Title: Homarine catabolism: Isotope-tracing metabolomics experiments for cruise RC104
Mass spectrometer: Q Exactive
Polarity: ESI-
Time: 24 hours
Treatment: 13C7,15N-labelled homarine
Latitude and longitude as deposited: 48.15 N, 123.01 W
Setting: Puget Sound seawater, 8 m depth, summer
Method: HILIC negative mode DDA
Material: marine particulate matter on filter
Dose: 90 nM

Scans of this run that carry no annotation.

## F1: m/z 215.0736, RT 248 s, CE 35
64.969  1
65.957  11
66.965  21
85.028  4
92.049  3
93.053  4
112.016  1
114.935  1
138.039  3
139.042  2
142.996  4
144.000  5
144.008  4
147.100  7
149.116  14
151.122  1
158.007  2
159.011  2
171.020  1
172.003  1
215.074  100

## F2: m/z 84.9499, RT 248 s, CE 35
68.955  6
84.950  100

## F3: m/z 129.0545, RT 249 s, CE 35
54.923  77
66.017  63
75.995  79
81.895  58
93.027  65
129.055  100

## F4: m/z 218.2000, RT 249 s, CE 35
57.005  100
71.018  90
78.907  96
143.816  77

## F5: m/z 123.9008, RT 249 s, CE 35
54.901  1
61.987  3
76.088  1
82.028  2
82.040  4
114.084  1
123.901  100

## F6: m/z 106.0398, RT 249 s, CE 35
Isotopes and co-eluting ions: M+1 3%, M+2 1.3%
59.995  3
64.018  9
65.013  15
65.073  1
79.959  1
83.912  1
106.040  100

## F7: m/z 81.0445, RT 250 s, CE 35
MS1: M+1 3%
64.018  6
65.013  18
78.958  1
81.045  100

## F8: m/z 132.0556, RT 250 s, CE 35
60.935  9
65.013  9
66.902  9
67.029  77
67.998  8
76.084  8
79.054  8
81.045  26
91.029  100
93.000  14
105.045  20
132.056  79

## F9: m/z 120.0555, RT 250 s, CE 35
61.987  12
62.001  5
62.003  5
66.936  6
93.034  7
116.026  6
120.056  100

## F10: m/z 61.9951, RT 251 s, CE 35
60.992  1
61.987  100
61.995  35

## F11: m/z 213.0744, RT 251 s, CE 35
63.961  10
64.969  20
65.968  1
66.965  1
92.049  3
93.033  1
93.053  3
134.027  1
136.043  3
137.046  2
141.001  4
142.004  5
146.097  1
147.100  8
148.112  2
149.116  12
156.012  2
157.015  2
213.078  100

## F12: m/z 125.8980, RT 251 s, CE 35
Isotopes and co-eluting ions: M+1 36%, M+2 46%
66.933  2
66.944  2
69.890  2
72.954  2
72.979  2
73.107  2
85.991  2
122.103  2
122.109  2
125.899  100

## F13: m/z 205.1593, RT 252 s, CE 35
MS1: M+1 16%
56.995  7
59.984  1
72.968  1
79.956  1
125.899  1
166.054  4
189.128  1
205.159  100

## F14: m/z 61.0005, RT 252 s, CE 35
60.992  100

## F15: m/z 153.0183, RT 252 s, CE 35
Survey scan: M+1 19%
65.038  61
67.018  6
80.964  2
81.033  89
83.013  10
95.013  3
96.959  11
109.028  100
109.065  14
120.959  3
128.118  3
153.019  10

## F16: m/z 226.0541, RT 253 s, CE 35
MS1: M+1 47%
57.033  100
61.987  12
63.956  3
92.049  11
93.033  5
140.071  4
141.001  23
156.012  97
186.017  4
226.054  62

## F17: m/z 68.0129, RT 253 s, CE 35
50.002  41
54.215  2
59.490  2
65.997  4
68.013  100

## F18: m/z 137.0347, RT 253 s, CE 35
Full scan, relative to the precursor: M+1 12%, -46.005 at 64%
63.040  4
65.997  8
79.956  29
93.045  100
125.875  3
137.035  24

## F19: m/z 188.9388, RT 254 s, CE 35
56.995  87
59.984  14
82.953  3
83.049  3
103.058  2
107.081  2
126.024  2
143.068  2
147.067  3
162.959  4
188.939  100

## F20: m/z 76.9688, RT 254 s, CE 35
59.966  3
59.984  2
76.969  100

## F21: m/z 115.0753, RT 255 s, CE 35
62.885  4
71.013  13
71.049  28
73.040  7
97.028  7
100.039  5
115.075  100

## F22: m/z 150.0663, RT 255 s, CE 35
67.029  32
78.883  5
80.916  100
81.045  15
82.029  9
91.029  16
91.886  5
108.044  5
108.056  22
109.040  32
123.019  9
150.067  12

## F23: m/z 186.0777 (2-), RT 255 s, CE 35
58.482  22
61.987  42
66.986  22
79.956  27
80.916  35
81.812  22
105.244  22
121.051  100
125.096  81
135.260  26
139.902  27
141.276  22
144.056  30
178.767  25
186.078  50
234.724  21

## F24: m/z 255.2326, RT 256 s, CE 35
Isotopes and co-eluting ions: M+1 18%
255.233  100

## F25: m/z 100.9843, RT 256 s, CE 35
56.995  100
58.029  48
59.912  21
60.992  59
63.922  20
84.950  24
96.108  24

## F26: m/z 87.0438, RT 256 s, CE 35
51.936  2
76.054  2
76.992  2
87.044  100

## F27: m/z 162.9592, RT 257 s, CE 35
56.995  100
58.045  1
61.987  5
78.918  2
82.040  4
94.880  1
118.991  2
119.013  2
121.051  15
122.966  37
135.044  3
136.051  4
140.977  29
147.029  1
162.959  10

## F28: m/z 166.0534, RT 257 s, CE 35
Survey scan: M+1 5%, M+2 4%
79.956  47
80.964  4
166.054  100

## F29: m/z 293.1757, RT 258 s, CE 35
55.928  1
61.987  8
64.071  2
71.013  6
79.956  3
90.874  2
96.959  2
146.965  4
163.063  2
177.024  1
177.091  2
192.115  5
193.160  2
218.094  2
220.146  39
221.154  100
236.105  72
274.881  2
284.938  2
293.177  24

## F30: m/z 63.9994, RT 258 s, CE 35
51.108  3
53.949  2
61.404  3
63.999  100
